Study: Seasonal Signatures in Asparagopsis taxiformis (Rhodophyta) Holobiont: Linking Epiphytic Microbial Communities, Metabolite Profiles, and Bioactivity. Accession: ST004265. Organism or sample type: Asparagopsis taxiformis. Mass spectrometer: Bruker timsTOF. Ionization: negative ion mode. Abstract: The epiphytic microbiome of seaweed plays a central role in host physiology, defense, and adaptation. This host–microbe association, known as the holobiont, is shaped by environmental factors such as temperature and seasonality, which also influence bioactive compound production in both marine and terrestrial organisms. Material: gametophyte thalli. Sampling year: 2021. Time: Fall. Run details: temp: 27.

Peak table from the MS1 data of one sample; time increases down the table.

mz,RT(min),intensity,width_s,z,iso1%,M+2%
476.8370,12.39,1.6e3,26,-,-,-
474.8479,12.41,1.8e3,44,-,-,-
166.9575,12.41,1.7e3,49,-,-,-
142.9962,12.42,1.5e3,26,-,-,-
264.9088,12.44,2.5e3,61,-,-,-
370.8731,12.44,2.1e3,55,-,-,-
564.7921,12.44,1.6e3,24,-,-,-
184.9680,12.48,1.5e3,44,-,-,-
436.8433,12.51,1.9e3,40,-,-,-
364.8752,12.51,1.7e3,46,-,-,-
199.1704,12.54,1.8e3,85,-,-,-
344.8778,12.58,1.2e3,22,-,-,-
172.8432,12.60,1.6e3,12,-,-,-
330.8796,12.60,1.5e3,37,-,-,-
368.8840,12.60,1.4e3,12,-,-,-
224.9159,12.65,1.9e3,61,-,-,-
142.9963,12.72,1.6e3,43,-,-,-
309.8234,12.75,1.2e3,12,-,-,-
134.9729,12.78,1.4e3,15,-,-,-
192.9115,12.87,1.4e3,10,-,-,-
227.2017,12.89,2.1e3,98,-,-,-
154.9474,12.99,1.7e3,48,-,-,-
201.0257,13.09,1.8e3,25,-,-,-
262.9073,13.18,1.2e3,9,-,-,-
309.8233,13.28,1.3e3,29,-,-,-
217.0031,13.33,4.1e3,45,-,-,-
262.9077,13.37,1.6e3,39,-,-,-
222.9151,13.39,5.6e3,60,-,-,-
156.9433,13.47,2.3e3,70,-,-,-
361.8685,13.49,1.4e3,10,-,-,-
264.9259,13.51,1.3e3,16,-,-,-
328.8802,13.52,4.9e3,67,-,-,-
376.9068,13.52,1.9e3,54,-,-,-
416.8997,13.54,1.4e3,23,-,-,-
311.8925,13.54,1.3e3,20,-,-,-
397.8598,13.54,1.2e3,12,-,-,-
394.8512,13.56,4.9e3,46,-,-,-
310.9354,13.56,1.8e3,40,-,-,-
288.8874,13.57,2.7e3,60,-,-,-
500.8151,13.57,2.4e3,57,-,-,-
364.8740,13.57,2.1e3,33,-,-,-
417.8564,13.57,1.6e3,7,-,-,-
416.8422,13.59,2.4e3,48,-,-,-
291.8963,13.59,1.8e3,19,-,-,-
204.9708,13.59,1.7e3,64,-,-,-
410.8254,13.59,1.4e3,13,-,-,-
434.8457,13.61,2.9e3,55,-,-,-
344.8782,13.61,2.1e3,20,-,-,-
306.8975,13.61,1.9e3,62,-,-,-
246.9425,13.61,1.6e3,28,-,-,-
347.8866,13.61,1.5e3,7,-,-,-
456.8347,13.63,1.6e3,26,-,-,-
506.8324,13.65,2.5e3,35,-,-,-
144.9648,13.66,3.9e3,12,-,-,-
440.8605,13.68,4.3e3,36,-,-,-
116.9508,13.68,1.4e3,22,-,-,-
301.0523,13.70,4.3e3,12,-,-,-
299.0445,13.70,3.6e3,14,-,-,-
472.9878,13.70,1.8e3,5,-,-,-
512.9806,13.70,1.7e3,8,-,-,-
221.0673,13.72,6.1e3,10,-,-,-
407.0162,13.72,2.5e3,11,-,-,-
341.0445,13.72,2.0e3,6,-,-,-
220.1469,13.75,5.8e3,7,-,-,-
315.1577,13.75,4.7e3,6,-,-,-
339.0031,13.75,1.7e3,8,-,-,-
161.1005,13.79,1.4e3,12,-,-,-
204.9134,13.82,3.8e3,51,-,-,-
244.9062,13.84,2.8e3,46,-,-,-
284.8679,13.84,1.8e3,34,-,-,-
352.8628,13.86,2.3e3,34,-,-,-
244.8752,13.87,3.8e3,40,-,-,-
350.8392,13.87,1.5e3,24,-,-,-
227.2019,13.87,1.4e3,18,-,-,-
184.9681,13.87,1.4e3,24,-,-,-
156.9213,13.89,1.9e3,41,-,-,-
277.1846,13.91,6.8e3,6,-,-,-
209.1551,13.91,2.4e3,5,-,-,-
292.1926,13.94,4.8e3,5,-,-,-
265.1480,13.94,2.6e3,4,-,-,-
291.2004,13.98,5.2e3,7,-,-,-
206.1553,13.98,3.0e3,5,-,-,-
178.9031,14.00,2.9e3,46,-,-,-
166.9575,14.00,1.8e3,44,-,-,-
171.1394,14.00,1.7e3,8,-,-,-
392.8553,14.00,1.4e3,25,-,-,-
311.1693,14.03,3.3e3,7,-,-,-
305.2160,14.05,2.7e3,7,-,-,-
325.1844,14.08,3.3e3,8,-,-,-
286.8911,14.08,2.2e3,39,-,-,-
339.2001,14.15,3.6e3,6,-,-,-
274.1814,14.17,2.0e3,5,-,-,-
227.2020,14.19,1.4e3,9,-,-,-
473.2825,14.22,3.2e3,6,-,-,-
170.8451,14.22,1.3e3,22,-,-,-
221.0673,14.25,1.5e3,39,-,-,-
635.4529,14.25,1.1e3,9,-,-,-
443.1415,14.29,1.9e3,47,-,-,-
199.1705,14.31,4.1e3,8,-,-,-
740.6403,14.31,1.6e3,28,-,-,-
240.0790,14.32,1.6e3,41,-,-,-
172.8432,14.34,2.5e3,72,-,-,-
100.9337,14.34,1.9e3,31,-,-,-
421.1491,14.34,1.6e3,14,-,-,-
383.1752,14.34,1.3e3,15,-,-,-
236.1061,14.34,1.2e3,19,-,-,-
419.1514,14.36,2.7e3,22,-,-,-
367.1642,14.36,1.6e3,19,-,-,-
343.2678,14.36,1.6e3,26,-,-,-
467.2310,14.37,2.5e3,37,-,-,-
467.2868,14.39,5.6e3,37,-,-,-
681.6228,14.39,2.8e3,50,-,-,-
311.2959,14.41,1.2e3,12,-,-,-
533.3518,14.43,3.2e3,31,-,-,-
429.2473,14.43,2.9e3,42,-,-,-
225.1863,14.43,1.8e3,5,-,-,-
174.8409,14.43,1.3e3,14,-,-,-
680.6198,14.44,5.4e3,52,-,-,-
366.1661,14.44,3.0e3,35,-,-,-
312.2915,14.44,2.6e3,34,-,-,-
475.3871,14.44,1.8e3,23,-,-,-
489.2687,14.44,1.3e3,26,-,-,-
351.3270,14.46,2.5e3,18,-,-,-
468.2891,14.46,2.2e3,32,-,-,-
453.2710,14.46,2.0e3,24,-,-,-
216.8335,14.46,1.7e3,17,-,-,-
702.5975,14.46,1.6e3,26,-,-,-
184.8640,14.46,1.3e3,12,-,-,-
534.4091,14.48,2.5e3,35,-,-,-
213.1865,14.48,1.8e3,7,-,-,-
116.9627,14.48,1.5e3,10,-,-,-
474.3879,14.49,4.4e3,32,-,-,-
718.3151,14.49,4.3e3,41,-,-,-
701.5942,14.49,2.1e3,32,-,-,-
529.4627,14.49,2.0e3,23,-,-,-
469.2386,14.49,1.9e3,36,-,-,-
449.2945,14.49,1.9e3,25,-,-,-
327.1797,14.49,1.7e3,31,-,-,-
587.3400,14.49,1.6e3,18,-,-,-
331.2871,14.49,1.3e3,13,-,-,-
174.8872,14.49,1.2e3,12,-,-,-
509.3618,14.51,7.6e3,28,1,41,52
691.2863,14.51,2.3e3,33,-,-,-
390.3122,14.53,4.1e3,31,-,-,-
677.5492,14.53,2.8e3,29,1,53,52
284.2601,14.53,2.6e3,31,-,-,-
375.2937,14.53,2.6e3,25,-,-,-
641.5733,14.53,1.8e3,28,-,-,-
429.2131,14.53,1.6e3,49,-,-,-
534.3527,14.53,1.3e3,15,-,-,-
804.5004,14.53,1.2e3,12,-,-,-
533.4064,14.55,6.1e3,32,-,-,-
519.3909,14.55,3.0e3,25,-,-,-
718.5954,14.55,2.6e3,34,-,-,-
465.2241,14.55,2.1e3,29,-,-,-
617.4822,14.55,1.8e3,24,-,-,-
719.3182,14.55,1.7e3,31,-,-,-
330.2911,14.56,4.7e3,40,-,-,-
172.9581,14.56,2.8e3,39,-,-,-
840.4774,14.56,1.5e3,25,-,-,-
717.4735,14.58,1.5e3,19,-,-,-
299.0446,14.58,1.3e3,5,-,-,-
716.5963,14.62,5.7e3,34,1,45,-
690.2836,14.63,7.4e3,29,-,-,-
239.2018,14.63,2.5e3,5,-,-,-
700.3245,14.65,2.0e3,34,-,-,-
593.1993,14.67,1.9e3,20,-,-,-
589.2032,14.67,1.1e3,10,-,-,-
136.8918,14.69,2.0e3,47,-,-,-
591.2010,14.71,3.3e3,19,-,-,-
156.9549,14.71,1.5e3,47,-,-,-
134.8948,14.74,5.0e3,53,-,-,-
261.0599,14.74,1.5e3,47,-,-,-
248.8957,14.83,1.6e3,10,-,-,-
